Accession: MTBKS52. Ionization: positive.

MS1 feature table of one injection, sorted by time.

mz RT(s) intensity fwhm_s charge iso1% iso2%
518.332 729 8.5e1 8 - - -
397.335 729 4.7e1 6 - - -
113.018 729 2.6e1 14 - - -
403.290 729 2.3e1 4 - - -
518.319 730 5.9e1 5 - - -
184.985 730 3.3e1 4 - - -
115.968 730 3.9e1 36 - - -
393.330 730 3.2e1 4 - - -
437.267 730 7.1e0 4 - - -
493.316 731 4.2e1 4 - - -
156.990 731 1.3e1 6 - - -
433.243 731 1.0e2 6 - - -
327.253 731 8.2e1 7 - - -
537.341 731 2.2e1 6 - - -
178.994 731 1.3e1 6 - - -
108.963 732 1.3e1 10 - - -
154.977 733 5.4e1 5 - - -
100.510 733 4.9e1 18 - - -
598.275 733 1.7e1 6 - - -
112.972 733 8.1e0 5 - - -
503.349 733 1.6e1 6 - - -
158.967 734 6.2e1 3 - - -
114.074 734 9.1e0 15 - - -
518.327 735 5.8e1 6 - - -
101.072 735 1.6e1 3 - - -
498.357 735 1.0e2 4 - - -
140.998 735 3.9e1 6 - - -
140.957 735 2.2e1 8 - - -
445.333 735 1.7e1 4 - - -
271.062 735 9.1e0 4 - - -
117.967 736 1.4e1 4 - - -
405.274 736 3.5e1 5 - - -
283.221 736 2.8e1 6 - - -
532.390 736 2.8e1 10 - - -
149.991 736 1.4e1 6 - - -
182.972 737 5.6e1 6 - - -
158.970 737 5.3e1 3 - - -
112.517 738 2.4e1 13 - - -
458.354 738 9.9e0 7 - - -
195.992 738 1.5e1 3 - - -
114.969 738 5.1e0 4 - - -
539.346 739 1.5e1 4 - - -
101.064 739 1.2e1 4 - - -
391.291 739 7.1e0 5 - - -
178.995 740 1.2e1 9 - - -
523.359 740 1.2e2 5 - - -
241.889 740 3.1e1 8 - - -
151.985 740 9.1e0 5 - - -
182.965 741 4.7e1 5 - - -
113.019 741 3.4e1 6 - - -
139.993 741 7.4e1 18 - - -
600.478 741 2.1e1 6 - - -
108.016 742 6.8e0 10 - - -
108.023 742 1.0e1 4 - - -
101.501 742 4.6e0 4 - - -
113.969 743 5.8e1 11 - - -
256.924 743 1.0e1 7 - - -
327.259 743 4.7e1 3 - - -
112.956 744 8.1e0 5 - - -
141.968 744 1.0e2 11 - - -
145.955 744 3.3e1 4 - - -
100.014 744 2.3e1 11 - - -
124.977 744 8.3e0 5 - - -
110.943 744 4.7e0 6 - - -
108.965 745 1.7e1 8 - - -
101.069 745 2.1e1 5 - - -
649.463 745 9.1e0 4 - - -
111.522 746 5.3e1 33 - - -
101.007 746 7.1e0 2 - - -
151.949 747 5.1e0 6 - - -
110.021 747 5.4e1 32 - - -
142.990 747 1.8e1 6 - - -
415.210 747 1.5e1 6 - - -
184.993 748 5.9e1 17 - - -
579.304 749 5.7e1 8 - - -
137.972 749 2.9e1 5 - - -
196.000 749 1.7e1 4 - - -
145.955 749 2.2e1 6 - - -
114.014 749 1.0e1 4 - - -
471.225 749 5.5e0 5 - - -
182.971 750 6.5e1 3 - - -
115.968 750 3.4e1 4 - - -
243.893 750 2.0e1 3 - - -
158.969 751 6.4e1 12 - - -
284.913 751 1.2e1 4 - - -
126.985 751 7.1e0 5 - - -
775.447 751 7.1e0 5 - - -
110.018 751 4.6e1 3 - - -
100.018 751 1.4e1 3 - - -
144.996 751 9.7e0 3 - - -
109.520 751 4.1e0 2 - - -
523.369 752 8.5e1 6 - - -
113.967 752 5.5e1 8 - - -
480.320 752 3.8e1 6 - - -
156.998 752 1.4e1 4 - - -
101.071 752 1.6e1 5 - - -
178.994 753 1.5e1 13 - - -
579.306 753 5.8e1 6 - - -
223.995 753 3.9e1 10 - - -
154.965 753 2.8e1 3 - - -
